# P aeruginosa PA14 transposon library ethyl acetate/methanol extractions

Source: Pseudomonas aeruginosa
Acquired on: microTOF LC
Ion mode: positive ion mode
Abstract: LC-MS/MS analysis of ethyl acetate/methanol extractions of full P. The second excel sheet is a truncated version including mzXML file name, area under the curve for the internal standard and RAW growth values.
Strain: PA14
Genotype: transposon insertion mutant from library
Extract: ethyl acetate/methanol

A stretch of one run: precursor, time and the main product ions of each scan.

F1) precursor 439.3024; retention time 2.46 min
183.149 100.0
229.156 97.8
211.146 86.6
326.209 63.9
70.066 17.7
184.152 14.1
98.059 12.2
116.073 11.4
230.160 11.3
86.096 8.0
327.216 7.9
126.054 6.5
167.158 6.3
244.170 5.7

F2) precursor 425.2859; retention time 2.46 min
211.146 100.0
183.147 38.7
169.133 38.3
197.129 29.7
86.094 20.3
98.064 16.7
215.141 13.3
310.212 12.4
116.073 11.7
203.110 11.7
212.144 9.0
312.199 8.8
205.096 8.6
190.064 8.3

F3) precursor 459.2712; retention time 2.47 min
263.141 100.0
360.190 65.9
169.134 29.4
361.200 21.4
264.141 15.5
70.065 12.6
229.152 8.7
197.129 7.9
265.146 6.8
420.129 5.0
98.061 4.6
166.091 4.3
195.113 3.8
217.138 3.7

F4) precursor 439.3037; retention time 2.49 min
229.156 100.0
326.210 85.5
183.151 57.1
211.146 43.2
327.211 12.6
230.160 10.7
212.146 7.7
70.067 7.6
86.096 7.2
98.059 6.9
126.057 5.3
184.154 3.0
195.116 2.7
308.190 2.7

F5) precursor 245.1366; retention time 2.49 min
154.074 100.0
120.083 68.6
98.057 19.8
217.127 17.2
172.111 15.6
125.074 14.7
153.074 13.3
156.077 12.8
155.072 11.7
103.057 11.0
148.084 10.7
137.068 9.3
70.070 9.1
77.038 7.2

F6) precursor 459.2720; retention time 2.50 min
263.142 100.0
360.194 76.0
169.133 23.8
197.132 18.4
264.145 16.0
361.199 13.7
195.115 8.9
229.149 6.3
98.059 5.9
126.058 5.8
70.066 3.7
217.129 3.4
343.188 2.5
265.150 2.3

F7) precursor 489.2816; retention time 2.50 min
245.132 100.0
263.141 91.1
136.076 43.2
233.130 42.3
211.147 35.2
261.125 33.7
183.147 30.2
229.154 26.0
120.082 18.3
203.101 16.9
126.057 16.0
217.134 16.0
262.141 14.5
201.117 14.2

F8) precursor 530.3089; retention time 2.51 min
229.159 100.0
155.085 31.8
217.128 19.2
245.129 17.4
383.232 14.5
127.088 12.3
120.083 11.0
385.231 10.6
128.098 8.4
286.177 8.1
213.161 7.4
173.130 6.8
130.068 6.1
376.226 5.8

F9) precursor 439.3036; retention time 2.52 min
229.156 100.0
326.210 70.3
183.150 38.3
211.146 35.3
327.213 14.1
70.065 11.9
230.160 7.6
86.097 7.5
184.152 6.8
98.061 5.2
212.147 5.0
126.054 3.3
195.114 2.8

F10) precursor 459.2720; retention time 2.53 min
263.142 100.0
360.195 73.0
169.135 37.5
197.130 17.9
264.143 16.4
361.199 9.9
195.113 9.3
126.055 5.1
70.067 4.7
167.127 4.2
170.140 2.6
217.141 2.6
362.199 2.3
218.131 2.2

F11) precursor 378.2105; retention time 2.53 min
229.158 100.0
157.059 32.3
309.139 29.6
86.096 24.1
70.065 18.2
212.111 16.9
239.144 15.2
183.152 14.7
175.073 14.2
184.110 13.2
167.078 10.9
203.065 10.4
238.172 9.7
69.974 9.2

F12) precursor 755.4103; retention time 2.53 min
440.252 100.0
229.155 97.4
212.106 79.7
230.154 19.9
441.256 17.3
184.105 16.1
167.084 13.7
527.244 10.1
195.078 9.6
309.152 9.6
203.068 9.4
213.105 9.2
423.226 8.6
86.098 8.6

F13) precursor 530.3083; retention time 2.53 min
229.157 100.0
155.081 55.9
383.235 31.1
217.132 28.8
284.134 21.9
230.158 17.9
120.080 17.6
127.095 17.0
286.173 16.4
263.140 14.7
150.053 13.5
201.126 11.5
226.149 11.5
213.142 11.2

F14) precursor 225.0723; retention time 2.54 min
179.063 100.0
207.053 69.6
225.075 20.9
180.063 17.8
152.049 9.9
153.048 9.2
158.909 8.9
148.022 7.6
181.074 7.6
206.193 7.6
223.101 7.3
150.029 7.1
197.076 7.1
128.055 5.8

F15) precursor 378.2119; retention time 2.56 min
229.158 100.0
167.080 76.5
212.103 73.2
86.097 62.2
157.061 55.8
70.066 42.5
195.078 42.5
203.067 42.0
183.149 40.1
184.114 39.2
309.150 32.9
201.122 23.8
175.065 22.7
87.049 20.2

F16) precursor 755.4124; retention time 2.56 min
229.156 100.0
440.252 83.6
212.104 69.1
184.108 15.9
441.255 14.0
230.159 12.2
316.150 9.1
527.247 8.1
309.153 7.6
413.202 7.4
343.202 6.6
213.106 6.5
167.083 5.7
326.175 5.5

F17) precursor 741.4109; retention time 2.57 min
230.115 100.0
512.286 96.0
365.222 40.9
183.152 38.4
337.222 38.3
484.294 35.9
155.081 30.4
240.173 25.7
213.091 17.8
594.330 17.5
217.139 16.1
302.149 15.4
497.268 15.1
285.188 14.0

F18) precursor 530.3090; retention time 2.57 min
229.156 100.0
155.084 33.2
127.086 21.2
70.065 15.4
120.083 13.9
383.232 11.7
393.214 11.4
217.140 10.3
245.134 10.2
286.183 9.1
230.164 8.7
384.230 7.6
288.184 7.4
252.132 6.7

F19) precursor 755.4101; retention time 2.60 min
440.252 100.0
229.156 89.6
212.107 45.6
184.110 33.5
441.256 18.1
230.160 14.3
439.288 12.6
624.299 12.1
309.151 11.0
422.236 11.0
343.196 9.9
473.225 9.5
213.115 9.3
316.146 9.3

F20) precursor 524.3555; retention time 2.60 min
169.136 100.0
185.164 55.3
197.130 50.7
213.160 27.3
116.072 22.7
312.194 22.0
198.139 17.1
183.157 16.0
310.208 15.8
261.125 12.7
215.143 12.2
209.123 10.9
235.758 9.8
155.139 8.9

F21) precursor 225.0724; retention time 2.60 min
179.062 100.0
207.058 32.3
180.069 11.4
153.045 9.1
155.060 7.7
196.087 6.6
170.066 5.7
178.046 5.5
208.061 5.2
152.051 5.0
197.079 4.5

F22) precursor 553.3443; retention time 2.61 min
326.212 100.0
229.155 91.7
183.146 27.7
200.142 24.4
327.211 19.9
344.187 15.7
70.065 10.8
199.107 10.1
230.159 10.1
201.122 8.5
342.122 7.7
204.112 7.2
227.071 6.4
266.148 6.4

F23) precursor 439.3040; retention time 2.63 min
211.146 100.0
183.151 92.1
229.156 16.9
116.072 12.6
326.210 11.3
212.148 9.8
86.096 9.5
184.154 8.2
70.066 6.5
324.230 5.5
98.061 3.5
255.169 2.4
327.212 2.0

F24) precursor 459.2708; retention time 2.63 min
263.141 100.0
360.194 71.6
169.134 30.9
197.129 12.9
264.143 11.7
217.133 11.2
364.220 10.6
361.199 8.5
70.065 7.5
362.211 5.4
126.058 5.1
110.068 3.5
170.025 3.3
449.283 3.3

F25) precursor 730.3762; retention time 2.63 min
244.168 100.0
217.135 37.0
730.365 33.0
226.155 19.3
340.133 18.4
488.292 15.2
245.165 9.2
459.204 8.4
243.074 5.5
487.204 5.4
211.140 5.3
147.114 4.6
257.089 4.4
341.138 4.3

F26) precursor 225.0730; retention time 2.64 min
179.061 100.0
207.057 35.2
180.068 15.4
197.072 14.6
225.070 10.8
208.045 9.2
182.083 5.4
153.042 5.0
154.996 5.0
152.050 4.8
196.087 4.6
172.059 4.2

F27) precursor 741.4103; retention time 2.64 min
512.285 100.0
230.113 58.0
183.151 54.5
365.221 54.5
337.222 46.5
484.299 46.1
513.295 44.6
155.085 29.5
245.134 24.0
252.143 23.4
240.170 17.6
120.083 17.0
217.134 16.7
358.224 16.0

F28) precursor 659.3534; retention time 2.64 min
344.185 100.0
227.105 42.9
229.120 32.3
199.111 31.3
245.123 30.2
169.099 28.3
316.172 26.9
120.081 20.9
345.191 19.2
247.128 17.3
217.134 16.9
141.098 16.5
326.205 13.1
270.146 12.7

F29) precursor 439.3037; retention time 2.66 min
183.151 100.0
211.146 99.5
229.157 20.9
116.073 19.3
70.065 10.1
212.152 9.1
326.211 7.6
184.153 7.5
86.097 6.6
324.231 4.5
327.212 3.3
98.062 2.8
230.157 2.6
126.053 2.5

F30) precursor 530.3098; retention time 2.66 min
229.155 100.0
383.230 33.1
286.177 31.2
155.083 22.2
217.133 18.8
127.085 17.4
230.159 12.1
245.126 10.4
120.082 10.3
384.243 9.0
284.141 6.1
337.225 4.6
231.156 3.4
399.211 3.2

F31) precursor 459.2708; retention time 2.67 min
263.140 100.0
360.193 64.8
169.135 39.3
197.131 26.5
264.148 19.8
361.192 13.8
364.223 7.5
251.134 6.8
217.137 6.7
70.068 5.9
166.083 5.6
170.137 5.4
331.129 4.7
98.061 4.4

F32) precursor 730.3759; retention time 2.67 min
244.167 100.0
217.137 24.8
340.135 22.0
147.117 20.2
226.156 19.8
70.065 16.0
245.169 10.3
84.078 9.0
489.295 8.7
488.289 8.4
167.081 6.8
130.089 6.7
227.150 6.5
391.230 5.8

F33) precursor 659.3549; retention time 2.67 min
344.183 100.0
227.102 38.5
169.098 25.7
199.109 16.8
345.187 16.5
491.252 15.5
229.117 14.4
316.167 14.0
120.083 13.3
245.125 13.2
217.134 12.9
141.104 11.8
298.153 7.2
247.133 6.4

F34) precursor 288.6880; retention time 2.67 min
223.158 100.0
110.073 74.7
178.137 60.1
224.157 18.9
70.065 16.0
93.042 16.0
134.074 13.7
116.070 10.5
155.081 10.5
141.109 9.6
221.126 9.6
139.110 8.7
179.128 8.5
182.083 8.5

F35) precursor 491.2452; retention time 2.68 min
217.136 100.0
245.129 74.8
376.172 73.3
263.141 43.6
116.071 36.9
229.107 34.8
358.165 33.3
377.171 32.4
201.109 32.1
104.053 31.8
181.097 30.0
120.083 20.1
361.200 17.4
246.133 14.4

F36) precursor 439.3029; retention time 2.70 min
183.151 100.0
211.146 91.0
229.156 19.4
86.096 12.7
326.212 10.3
116.074 9.6
184.152 7.0
70.066 6.4
324.226 5.2
327.212 4.7
212.148 4.6
126.055 4.5
98.061 3.1
255.168 2.5

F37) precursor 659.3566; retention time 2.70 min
344.183 100.0
227.104 32.0
169.097 30.1
199.108 22.0
345.187 14.6
316.166 13.4
229.117 13.1
141.104 12.3
491.254 10.6
217.136 8.7
247.129 8.3
245.127 7.8
298.156 6.8
413.220 6.8

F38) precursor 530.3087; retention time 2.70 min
229.156 100.0
383.226 28.1
217.135 27.0
155.081 24.3
286.177 19.7
127.086 18.9
230.158 16.8
284.135 10.2
120.080 6.8
384.239 5.9
245.124 5.6
365.220 5.4
240.171 4.5
287.170 4.5

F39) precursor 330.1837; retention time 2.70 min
169.097 100.0
245.130 54.9
120.083 50.6
298.156 48.2
141.103 37.9
217.129 36.4
72.083 26.5
132.082 22.5
268.148 21.3
151.085 20.6
225.109 19.8
270.164 19.4
183.112 17.4
227.102 17.4

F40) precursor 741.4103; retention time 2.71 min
230.114 100.0
512.289 70.8
337.222 68.0
484.287 61.8
513.291 47.6
365.222 45.8
155.082 35.4
285.202 28.8
240.172 24.5
594.322 23.7
284.142 23.0
183.150 21.9
302.149 20.1
338.226 19.8

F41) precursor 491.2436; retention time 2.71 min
217.133 100.0
245.129 84.5
376.176 73.6
201.109 60.8
104.055 46.6
229.100 46.6
116.071 42.4
263.140 36.4
120.080 34.4
377.175 28.9
360.194 21.4
246.130 18.5
202.113 17.5
247.137 14.5

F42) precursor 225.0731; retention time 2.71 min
179.062 100.0
207.057 49.9
180.065 15.9
225.070 9.6
152.054 9.0
208.071 8.4
153.046 7.1
127.061 5.3
137.013 5.0
171.057 4.8
129.043 4.6
181.076 4.5
178.029 4.1
182.083 3.9

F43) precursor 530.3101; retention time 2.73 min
229.156 100.0
155.082 18.8
127.088 12.3
383.227 11.6
217.136 10.6
286.178 10.1
230.163 9.5
245.126 6.7
120.081 6.3
274.154 5.5
284.139 5.1
256.148 5.0
302.146 4.3
183.155 4.0

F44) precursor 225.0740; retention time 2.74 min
179.061 100.0
207.055 32.9
180.059 13.5
181.075 10.8
225.073 9.5
128.047 4.9
153.050 4.7
154.057 4.6
197.075 4.2
157.042 4.1
170.060 3.7
139.020 3.6
93.073 3.5
208.055 2.9

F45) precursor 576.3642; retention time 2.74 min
223.152 100.0
211.145 73.7
326.210 56.0
251.155 41.0
178.135 35.0
229.154 22.8
213.128 12.2
183.143 12.0
110.074 10.7
212.151 10.7
302.112 9.7
461.282 9.3
299.172 9.0
310.142 8.8

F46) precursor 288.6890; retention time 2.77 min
110.072 100.0
223.156 65.6
70.065 31.4
178.134 28.4
116.073 23.9
93.042 15.5
206.128 15.5
251.155 14.3
233.135 13.1
211.137 8.1
250.031 7.8
140.006 7.4
175.062 7.4
84.060 7.2

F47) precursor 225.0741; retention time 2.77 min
179.060 100.0
207.058 28.0
180.064 10.9
208.056 6.3
181.077 6.2
153.046 6.0
197.070 5.1
196.094 4.7
172.058 3.8
130.038 3.7
168.068 3.7
171.066 3.0
129.045 2.9
121.041 2.8

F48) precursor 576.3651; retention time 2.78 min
223.155 100.0
251.151 99.5
211.143 59.0
326.209 56.5
183.150 49.8
110.071 22.6
224.153 18.1
229.156 16.6
70.065 16.1
178.136 13.6
212.145 13.1
184.154 12.1
146.058 11.3
223.063 10.6

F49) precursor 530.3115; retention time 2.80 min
229.156 100.0
155.081 28.8
127.089 14.8
217.135 14.2
230.159 12.0
286.178 11.7
245.128 9.3
383.234 8.9
70.065 8.4
284.139 8.1
120.082 7.8
183.151 5.1
302.150 4.2
274.155 3.6

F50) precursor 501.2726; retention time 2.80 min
230.116 100.0
337.226 52.3
233.130 41.5
183.149 32.3
155.086 28.8
136.074 28.1
229.098 26.0
70.065 24.2
261.123 23.9
245.134 21.7
213.088 21.3
365.220 21.3
217.139 20.4
184.079 18.4

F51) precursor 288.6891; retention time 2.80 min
223.156 100.0
110.072 77.1
178.135 59.5
70.064 41.7
251.149 27.1
111.073 19.5
206.128 19.5
233.142 13.1
118.059 11.2
95.059 10.5
133.080 10.2
167.054 8.3
274.204 8.3
83.058 8.1

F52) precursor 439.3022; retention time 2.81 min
229.156 100.0
326.208 77.7
211.145 28.6
183.149 25.7
327.211 21.2
129.103 17.1
230.156 14.3
308.198 11.7
86.096 11.2
195.106 11.0
279.138 9.1
126.050 7.9
217.134 7.8
252.099 6.9

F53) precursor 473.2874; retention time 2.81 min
229.155 100.0
217.134 43.7
120.083 37.3
70.065 19.3
247.045 17.4
245.129 12.9
376.226 12.0
234.136 11.8
369.126 11.5
251.151 10.4
230.151 10.1
307.152 9.8
250.183 9.5
265.119 9.5

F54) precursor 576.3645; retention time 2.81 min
211.147 100.0
223.155 74.6
251.151 73.3
183.150 56.3
326.206 50.1
229.154 27.2
178.131 13.4
110.075 12.7
252.154 11.4
166.058 10.5
461.286 10.5
116.073 9.8
205.086 9.6
574.259 8.7

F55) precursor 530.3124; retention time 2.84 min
229.157 100.0
155.083 27.3
127.088 20.7
230.160 9.6
284.141 6.3
120.083 5.1
302.149 4.0
70.066 4.0
183.152 3.6
217.135 3.4
383.228 3.2
156.085 2.7
274.159 2.5
376.225 2.1

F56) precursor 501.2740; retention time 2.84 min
230.114 100.0
155.081 27.6
213.086 25.1
183.151 24.0
233.128 19.1
337.222 19.1
217.133 18.3
365.214 16.9
136.074 16.0
261.124 15.2
301.191 14.9
329.181 14.7
408.193 14.1
231.117 13.4

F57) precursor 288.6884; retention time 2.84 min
110.072 100.0
178.133 86.1
223.156 75.0
116.073 30.8
251.148 24.5
70.065 17.6
224.154 15.2
155.091 10.3
109.074 10.0
111.070 9.5
95.051 8.8
229.169 8.8
181.104 7.8
206.129 7.8

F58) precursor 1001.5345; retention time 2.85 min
337.228 100.0
594.325 84.9
230.117 71.9
365.224 66.6
183.149 55.2
252.136 55.2
338.223 36.0
390.183 32.8
595.342 30.0
155.080 29.3
440.252 27.4
408.189 24.0
261.126 22.4
366.211 21.1

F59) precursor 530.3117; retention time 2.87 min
229.157 100.0
155.082 29.2
127.088 20.0
230.158 9.3
284.142 6.9
302.153 4.5
120.082 4.0
183.150 4.0
70.064 3.7
217.135 2.9
274.156 2.9
245.129 2.3
231.163 2.2
376.223 2.1

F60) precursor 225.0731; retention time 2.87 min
179.062 100.0
207.056 46.9
180.063 17.1
153.050 7.4
154.045 6.1
208.061 6.1
171.056 5.6
197.064 5.5
152.055 4.5
181.069 4.3
170.057 3.4
178.042 3.3
172.134 3.2
128.048 2.9

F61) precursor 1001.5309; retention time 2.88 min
230.114 100.0
337.226 80.7
365.216 79.8
594.331 77.3
1001.517 62.6
366.230 42.8
233.126 34.0
155.086 33.2
261.123 29.4
231.123 24.0
595.337 23.1
252.137 21.9
253.139 19.3
229.162 18.5

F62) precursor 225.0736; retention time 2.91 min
179.062 100.0
207.056 47.4
180.066 13.2
225.072 12.7
153.048 8.1
197.075 6.6
208.060 5.8
152.046 5.2
190.038 2.8
181.075 2.7
95.051 2.6
196.086 2.5
102.035 2.4
220.084 2.4

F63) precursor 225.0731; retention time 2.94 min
179.062 100.0
207.057 38.1
180.066 18.5
197.072 10.1
181.075 3.1
152.053 3.0
183.091 2.9
170.062 2.2
171.065 2.2
153.046 2.1
182.088 2.1

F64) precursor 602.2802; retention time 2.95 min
217.133 100.0
245.132 39.9
167.085 29.1
340.137 27.1
218.133 17.2
116.075 13.5
253.115 13.0
360.193 12.6
342.133 11.8
244.165 11.3
357.235 10.3
263.134 9.9
70.068 9.4
345.680 9.4

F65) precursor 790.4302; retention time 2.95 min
383.229 100.0
229.155 82.2
155.084 59.1
286.180 43.8
245.132 23.1
790.423 23.1
384.235 22.0
261.128 18.9
233.133 18.0
136.073 17.6
230.157 14.1
120.085 13.6
183.156 12.8
337.218 12.4

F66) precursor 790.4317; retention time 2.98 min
383.230 100.0
229.157 48.4
155.080 25.4
384.233 24.8
286.178 24.4
261.125 21.9
790.422 21.4
530.293 20.7
233.125 19.9
217.131 15.5
408.198 12.4
270.147 12.2
245.128 12.1
562.260 11.4

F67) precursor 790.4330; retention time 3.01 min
383.229 100.0
229.155 97.3
286.177 43.2
233.130 32.0
384.233 31.8
245.129 26.3
261.128 25.4
155.083 24.8
136.076 21.2
530.296 21.1
230.157 18.8
120.083 16.3
408.190 14.7
217.138 13.9

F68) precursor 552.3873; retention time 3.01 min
229.158 100.0
183.152 42.8
211.147 41.7
324.236 9.0
244.130 7.9
230.160 7.4
184.148 7.2
212.147 6.8
342.231 6.8
314.128 6.7
373.019 6.3
439.287 6.3
86.100 6.1
214.149 6.1

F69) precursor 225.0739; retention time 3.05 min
179.061 100.0
207.056 48.8
180.064 15.0
152.051 11.1
153.046 6.7
181.074 6.7
208.062 5.4
171.058 5.3
197.071 4.4
170.060 4.2
196.091 4.2

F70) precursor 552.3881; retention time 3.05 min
229.156 100.0
211.145 52.8
183.152 23.3
324.228 20.0
230.159 10.6
212.152 8.8
398.212 5.4
207.191 5.2
209.150 5.0
307.217 4.8
296.247 4.6
167.152 4.4
169.161 4.4
346.189 4.4

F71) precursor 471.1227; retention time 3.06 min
246.066 100.0
247.056 47.2
264.078 11.2
143.092 8.7
175.048 8.1
259.061 7.7
244.166 6.2
70.065 6.0
183.108 6.0
241.142 5.8
248.070 5.2
381.225 5.2
264.165 4.1
211.091 3.9

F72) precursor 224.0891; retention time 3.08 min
179.062 100.0
207.057 40.9
180.064 18.2
152.050 8.6
224.085 8.5
208.058 7.5
153.049 6.0
181.076 5.3
196.087 4.8
197.071 4.5
170.059 3.8
130.042 3.0
182.082 3.0
171.055 2.9

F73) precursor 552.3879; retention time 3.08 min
229.155 100.0
211.145 85.5
183.154 29.0
230.159 15.5
324.223 14.5
213.151 12.7
184.153 12.0
353.257 11.7
342.227 11.5
325.239 10.7
125.064 9.9
296.236 9.2
239.166 8.9
344.034 7.9

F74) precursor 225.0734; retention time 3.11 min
179.061 100.0
207.057 50.8
180.063 20.4
208.057 13.2
153.048 8.8
197.066 7.0
152.053 6.7
130.038 5.1
170.061 3.6
181.066 3.2
128.054 2.6
102.048 2.6
103.048 2.6
209.054 2.5

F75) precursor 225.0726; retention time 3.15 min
179.062 100.0
207.056 29.2
152.051 15.5
180.063 13.0
208.062 11.2
178.035 10.8
153.049 6.3
120.048 5.9
170.063 5.4
197.074 5.3
171.054 4.8
150.039 4.3
156.172 3.2
121.048 3.1

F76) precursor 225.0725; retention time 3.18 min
179.060 100.0
207.055 43.1
180.062 14.5
225.069 13.5
152.053 10.1
153.049 6.3
178.034 5.5
128.047 4.1
170.061 3.9
130.046 3.5
197.070 3.4
208.058 3.4
181.092 3.3
131.036 3.1

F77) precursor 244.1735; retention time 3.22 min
244.173 100.0
159.070 23.3
242.155 11.8
175.065 11.3
181.087 8.8
154.077 8.5
174.088 8.5
158.066 8.1
179.077 7.4
144.040 6.9
130.068 6.2
167.087 6.2
172.079 5.8
226.255 5.5

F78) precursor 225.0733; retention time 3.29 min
179.062 100.0
207.057 32.7
180.067 15.7
208.060 5.9
153.046 4.8
152.049 4.8
171.052 4.5
197.079 3.9
184.075 3.4
181.072 3.2
209.067 2.3
154.053 2.1

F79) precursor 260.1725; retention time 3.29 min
175.064 100.0
188.070 28.4
172.074 19.5
186.060 19.2
159.066 19.0
173.080 14.7
176.069 13.0
146.062 11.2
218.140 11.2
147.066 11.0
189.081 11.0
160.076 10.7
144.093 10.2
202.085 8.7

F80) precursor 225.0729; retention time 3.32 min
179.060 100.0
207.054 29.7
152.052 14.5
180.063 12.1
197.076 6.2
208.058 5.1
153.047 4.9
171.058 4.1
170.061 3.9
129.046 2.9

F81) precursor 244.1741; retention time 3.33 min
159.071 100.0
130.067 43.9
172.076 43.1
184.071 39.9
160.068 33.3
179.067 30.1
158.074 28.5
169.078 26.8
219.026 26.8
175.059 25.2
186.082 25.2
173.079 24.4
217.106 22.8
207.062 20.3

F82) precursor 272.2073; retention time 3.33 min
270.187 100.0
272.205 74.2
159.069 54.6
172.076 26.3
184.075 24.9
185.083 14.6
186.093 12.2
130.067 11.0
145.051 10.0
86.088 8.5
146.058 8.1
147.061 8.1
164.812 8.1
205.132 7.6

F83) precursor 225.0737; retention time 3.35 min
179.061 100.0
207.056 38.8
180.063 12.9
152.050 9.6
208.059 6.3
197.070 4.9
171.055 4.4
153.047 3.8

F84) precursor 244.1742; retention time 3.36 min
159.069 100.0
184.077 27.7
173.094 22.0
172.073 19.3
158.059 13.2
169.078 12.2
186.043 11.5
242.142 10.8
226.129 9.8
160.071 8.4
160.132 6.8
170.065 6.8
199.065 5.4

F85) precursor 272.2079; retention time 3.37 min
270.184 100.0
159.069 91.2
172.077 89.7
184.076 60.3
185.076 29.4
170.057 28.4
230.018 18.6
225.057 14.7
202.121 14.2
183.064 13.7
145.052 13.2
214.120 12.2
228.146 12.2
135.131 11.8

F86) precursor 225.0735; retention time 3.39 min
179.062 100.0
207.056 39.8
180.064 17.0
152.051 10.9
197.070 7.4
153.049 5.2
208.060 5.1
171.056 4.4
170.061 3.6

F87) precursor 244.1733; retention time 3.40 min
244.169 100.0
159.070 27.5
172.076 27.5
184.077 14.9
158.063 12.4
146.058 8.3
132.045 6.9
152.105 6.9
183.065 6.7
130.068 6.5
174.054 6.3
224.121 6.3
155.075 5.9
175.064 5.9

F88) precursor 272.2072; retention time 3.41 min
270.188 100.0
172.076 78.7
184.078 52.4
159.070 45.0
185.084 25.4
160.068 24.3
179.063 14.0
187.097 13.3
136.045 11.0
168.077 10.7
207.054 10.3
183.071 10.0
159.987 9.3
214.091 9.0

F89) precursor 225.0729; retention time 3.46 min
179.061 100.0
207.055 22.5
180.066 21.7
197.070 15.7
152.050 11.0
128.987 7.8
153.042 7.6
145.051 6.0
154.065 5.8
146.059 5.6
184.079 5.4
211.119 4.8
171.073 4.5
206.193 4.1

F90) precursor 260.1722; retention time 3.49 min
175.063 100.0
159.070 33.3
147.069 27.9
146.061 21.8
176.070 20.1
188.074 11.8
186.088 11.5
162.052 8.0
200.106 7.1
158.069 7.0
172.087 6.7
212.101 5.6
135.021 5.5
174.871 5.0

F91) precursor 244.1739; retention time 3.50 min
244.171 100.0
159.070 43.0
172.081 10.9
184.076 9.7
173.082 8.6
176.078 7.4
175.056 6.4
145.051 5.5
168.085 5.5
186.088 4.5
158.058 3.9
154.069 3.8
156.074 3.8
135.013 3.7
